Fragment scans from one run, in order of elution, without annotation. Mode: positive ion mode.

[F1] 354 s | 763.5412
-----
184.0726 = 187
185.0766 = 49
186.0748 = 23
301.1390 = 28
622.4974 = 142
703.5834 = 42
704.4928 = 23
704.5759 = 148
705.5768 = 999
725.5487 = 75
733.5425 = 26
-----

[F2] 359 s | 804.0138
-----
146.9818 = 94
184.0727 = 194
185.0752 = 21
219.1796 = 25
502.3263 = 50
504.3321 = 28
595.4813 = 26
599.5048 = 104
619.4654 = 55
619.4928 = 36
620.4744 = 280
621.4860 = 783
622.4791 = 32
645.4999 = 26
743.4681 = 51
744.4662 = 247
744.5569 = 71
745.4753 = 761
745.5568 = 999
746.4744 = 32
746.5107 = 24
746.5632 = 27
751.5895 = 26
774.0264 = 26
778.5322 = 102
779.5396 = 106
782.5665 = 68
782.5958 = 22
801.5633 = 31
801.9758 = 35
-----

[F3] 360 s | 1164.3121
-----
622.4720 = 6
707.4598 = 6
708.4855 = 5
719.4592 = 9
725.5548 = 25
726.5471 = 7
728.5100 = 7
729.5229 = 9
741.5450 = 17
744.5439 = 5
745.4765 = 9
746.4947 = 9
751.5756 = 39
752.5458 = 8
752.5784 = 14
756.5534 = 7
766.5338 = 102
767.5357 = 82
768.5480 = 14
778.5312 = 89
779.5395 = 78
780.5460 = 26
782.5486 = 9
782.5720 = 9
782.5978 = 10
794.5469 = 6
804.5461 = 134
805.5464 = 91
805.5952 = 13
806.5476 = 18
806.5854 = 13
807.5895 = 5
820.5298 = 33
821.5059 = 9
1160.5942 = 6
1164.3181 = 999
-----

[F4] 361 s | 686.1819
-----
207.0317 = 63
223.0625 = 122
266.9999 = 136
281.0517 = 259
297.0820 = 122
341.0197 = 47
355.0704 = 999
371.1013 = 806
373.0808 = 60
429.0882 = 152
447.1027 = 24
669.1598 = 48
686.1827 = 887
-----

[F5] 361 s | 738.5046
-----
184.0694 = 47
313.2712 = 54
542.4872 = 47
568.4949 = 23
568.5143 = 30
597.4803 = 999
666.4762 = 84
666.5137 = 20
692.4990 = 69
703.5774 = 24
721.5537 = 23
725.5580 = 398
729.5865 = 21
-----

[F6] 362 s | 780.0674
-----
86.1036 = 42
184.0722 = 999
574.4907 = 36
595.4623 = 82
596.4584 = 90
596.4783 = 185
720.4558 = 323
730.5963 = 40
751.5594 = 92
752.5786 = 185
754.5376 = 99
756.5550 = 51
778.5282 = 136
-----

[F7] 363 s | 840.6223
-----
184.0725 = 102
782.5682 = 999
840.6197 = 241
-----

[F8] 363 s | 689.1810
-----
207.0319 = 17
209.0343 = 11
223.0627 = 43
224.0642 = 33
225.0611 = 28
226.0602 = 12
267.0010 = 15
267.9999 = 17
268.9969 = 16
281.0511 = 63
282.0515 = 73
283.0501 = 67
284.0494 = 38
297.0810 = 31
298.0817 = 33
299.0784 = 31
300.0799 = 20
342.0174 = 15
343.0157 = 13
344.0169 = 11
355.0701 = 106
356.0710 = 165
357.0689 = 188
358.0680 = 159
371.1017 = 64
372.1008 = 117
373.0972 = 119
374.0996 = 112
375.0793 = 12
376.0778 = 12
429.0841 = 15
430.0884 = 29
431.0866 = 42
432.0866 = 48
672.1579 = 41
689.1797 = 999
-----

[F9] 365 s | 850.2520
-----
147.0650 = 17
207.0320 = 27
221.0838 = 39
223.0632 = 86
266.9989 = 94
281.0514 = 227
297.0828 = 99
341.0180 = 225
355.0700 = 786
371.1014 = 728
389.1106 = 29
415.0359 = 44
429.0888 = 381
445.1204 = 479
463.1293 = 30
503.1078 = 155
519.1388 = 102
577.1258 = 83
593.1559 = 28
799.1832 = 26
815.2136 = 394
847.5336 = 16
850.2496 = 999
-----

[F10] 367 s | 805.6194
-----
184.0727 = 999
600.5066 = 79
621.4854 = 95
622.4861 = 515
745.4722 = 78
746.4814 = 603
782.5682 = 185
-----

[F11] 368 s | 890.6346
-----
184.0722 = 128
630.5521 = 25
806.5767 = 58
807.5745 = 517
830.5159 = 21
832.5867 = 999
872.6428 = 25
890.6428 = 512
-----

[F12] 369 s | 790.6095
-----
184.0725 = 195
649.5168 = 32
732.5516 = 999
-----

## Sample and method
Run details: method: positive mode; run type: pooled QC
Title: Metabolomics Workbench ST000753 - GNPS - Comparison of the metabolome and lipidome of wild type and mdx/mTR mice
